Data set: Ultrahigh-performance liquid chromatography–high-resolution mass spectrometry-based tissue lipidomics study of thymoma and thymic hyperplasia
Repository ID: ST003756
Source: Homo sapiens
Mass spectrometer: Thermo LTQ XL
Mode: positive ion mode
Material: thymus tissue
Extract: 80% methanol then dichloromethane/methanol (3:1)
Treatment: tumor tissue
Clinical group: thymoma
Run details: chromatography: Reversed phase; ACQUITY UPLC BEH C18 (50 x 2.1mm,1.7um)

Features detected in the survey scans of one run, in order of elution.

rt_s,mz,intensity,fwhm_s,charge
855,814.611,7.7e3,13,-
855,813.547,6.3e3,7,-
855,675.674,5.0e3,8,-
855,877.728,4.8e3,25,1
855,813.491,4.7e3,9,3
856,883.645,5.4e4,10,1
856,951.631,8.9e3,9,-
856,1017.623,7.4e3,9,1
856,273.493,7.3e3,8,-
857,972.731,5.9e4,8,1
857,835.662,3.9e4,9,1
857,825.658,1.4e4,7,2
857,203.423,1.1e4,9,-
857,738.622,9.9e3,20,1
857,732.587,9.6e3,8,1
857,814.753,8.6e3,12,-
857,203.674,5.6e3,9,-
857,820.661,5.6e3,23,1
858,630.616,9.6e3,12,-
858,198.710,6.7e3,7,-
858,782.648,5.3e3,25,-
859,842.659,2.6e4,9,1
859,813.632,1.6e4,6,-
859,892.675,1.4e4,8,1
859,813.795,9.4e3,8,-
859,952.634,4.7e3,8,-
860,488.392,8.0e3,14,-
860,846.677,7.0e3,12,1
860,787.775,5.3e3,5,-
860,338.341,4.6e3,55,-
860,990.793,4.3e3,34,-
860,663.451,4.3e3,26,-
861,632.632,6.2e4,7,1
861,639.637,8.0e3,6,-
861,788.634,7.8e3,9,-
861,875.712,7.6e3,15,-
861,812.654,6.7e3,7,2
861,813.156,6.3e3,8,-
861,198.707,6.3e3,19,-
862,839.697,7.2e4,8,1
862,594.580,3.3e4,7,1
862,809.647,1.6e4,9,1
862,946.715,1.2e4,8,1
862,196.919,5.5e3,9,-
862,794.822,4.7e3,13,-
862,198.705,4.5e3,24,-
862,133.105,4.3e3,52,-
863,691.669,2.9e4,8,1
863,857.628,2.4e4,9,1
863,656.580,1.9e4,12,1
863,628.549,1.6e4,12,1
863,808.663,6.4e3,22,-
863,611.185,6.0e3,8,-
863,866.658,5.7e3,7,1
863,925.615,5.5e3,6,1
863,128.070,4.4e3,61,-
864,787.608,5.7e3,6,-
864,903.743,5.0e3,23,-
864,918.734,4.3e3,25,1
866,606.617,5.0e4,6,1
866,682.596,3.2e4,8,1
866,620.596,2.9e4,6,1
866,654.564,2.4e4,8,1
866,664.585,1.5e4,9,1
866,692.616,9.5e3,7,1
866,494.563,8.5e3,31,-
866,800.659,6.3e3,7,-
867,924.741,1.5e4,7,1
867,868.675,1.1e4,7,1
867,665.653,6.4e3,7,1
868,544.455,2.0e4,48,1
868,752.637,1.6e4,12,1
868,896.709,1.3e4,5,1
868,504.512,7.9e3,9,-
868,517.427,5.9e3,6,-
868,862.710,5.7e3,12,1
868,790.558,4.2e3,12,-
869,572.486,1.2e4,51,1
869,470.419,8.1e3,12,-
869,726.621,4.9e3,67,-
869,834.677,4.5e3,18,-
870,698.253,4.4e4,11,1
870,780.669,2.6e4,10,1
870,626.569,9.1e3,9,1
870,830.660,6.4e3,11,1
870,654.599,5.6e3,11,-
871,665.664,1.1e4,6,1
871,779.656,7.5e3,12,-
872,620.606,1.1e4,7,1
872,658.621,7.2e3,29,-
874,810.680,7.2e4,6,1
874,800.613,1.5e4,7,1
874,777.778,6.2e3,16,1
874,832.660,4.9e3,4,-
874,804.643,4.8e3,8,-
874,902.696,4.7e3,7,1
874,992.809,4.4e3,15,1
875,806.684,2.8e4,11,1
875,928.756,1.2e4,14,-
875,956.787,1.1e4,14,-
875,952.813,9.1e3,8,1
875,718.595,8.1e3,15,-
875,632.606,7.0e3,22,-
875,691.680,5.5e3,7,-
875,178.037,4.5e3,38,-
876,123.055,4.8e4,228,-
876,734.627,4.5e4,6,1
876,774.598,2.6e4,8,1
876,522.595,2.3e4,26,1
876,706.595,1.9e4,7,1
876,725.673,1.7e4,7,1
876,768.669,1.7e4,8,1
876,778.653,1.5e4,14,-
876,223.148,1.0e4,72,-
876,740.637,9.5e3,11,1
876,832.699,8.9e3,7,-
876,151.061,7.4e3,70,-
876,972.782,6.7e3,20,-
876,732.611,6.5e3,8,1
876,954.771,6.0e3,11,-
876,804.666,5.5e3,14,1
876,824.614,5.0e3,5,-
876,530.527,4.5e3,23,-
876,670.596,4.2e3,36,1
877,950.798,1.7e4,22,-
877,924.783,1.3e4,12,1
877,760.642,6.7e3,9,1
877,894.690,4.9e3,10,-
877,938.760,4.6e3,5,-
877,593.595,4.1e3,7,-
878,784.664,3.1e4,7,1
878,638.652,5.1e3,13,-
878,896.752,4.6e3,23,1
878,979.832,4.5e3,18,-
878,1057.274,4.3e3,9,-
878,112.050,4.2e3,14,-
879,766.654,7.0e4,10,1
879,134.986,8.7e3,10,-
879,690.601,5.7e3,8,-
880,532.542,7.7e3,16,-
880,822.715,7.6e3,3,-
880,609.627,5.7e3,14,-
880,854.740,4.2e3,12,-
881,771.608,4.7e3,10,1
882,789.683,6.6e4,8,1
882,859.246,7.8e3,8,1
882,833.404,6.8e3,5,-
882,832.516,5.7e3,5,2
883,883.248,7.4e4,8,1
883,660.638,3.0e4,33,-
883,888.298,2.7e4,6,1
883,833.169,2.1e4,6,1
883,874.262,1.8e4,6,1
883,835.268,1.8e4,6,1
883,873.263,1.7e4,6,-
883,196.817,1.7e4,4,-
883,208.063,1.4e4,8,-
883,208.313,1.2e4,7,-
883,198.706,9.7e3,14,-
883,833.338,9.3e3,7,-
883,833.370,8.4e3,7,1
883,208.562,8.1e3,8,-
883,833.114,7.9e3,6,1
883,794.818,7.0e3,14,-
883,331.339,5.9e3,16,-
883,208.812,5.9e3,6,-
883,198.704,5.6e3,11,-
883,208.188,5.5e3,5,-
883,834.065,4.9e3,5,-
883,836.187,4.9e3,4,-
883,833.083,4.8e3,6,3
883,831.976,4.3e3,4,-
884,833.300,2.0e4,8,-
884,835.186,1.1e4,6,1
884,710.515,6.8e3,34,-
884,533.547,4.9e3,10,-
884,834.079,4.7e3,5,-
884,1044.765,4.7e3,22,-
884,832.462,4.6e3,5,-
884,198.715,4.6e3,17,-
884,312.016,4.5e3,66,-
884,792.670,6.0e4,13,1
884,821.705,4.2e4,14,1
884,568.564,1.2e4,48,-
884,978.830,9.1e3,19,-
884,833.159,8.5e3,7,-
884,803.794,4.6e3,16,-
884,877.259,4.5e3,6,-
885,196.820,1.4e4,12,-
885,661.641,1.1e4,30,-
885,797.624,4.6e3,12,-
885,416.372,4.4e3,49,-
886,922.766,1.6e4,14,1
886,550.626,1.5e4,24,-
886,871.644,1.0e4,8,1
886,846.618,8.1e3,16,1
886,894.735,8.0e3,12,1
886,150.112,6.4e3,7,-
886,852.725,5.9e3,14,-
886,962.760,4.7e3,56,-
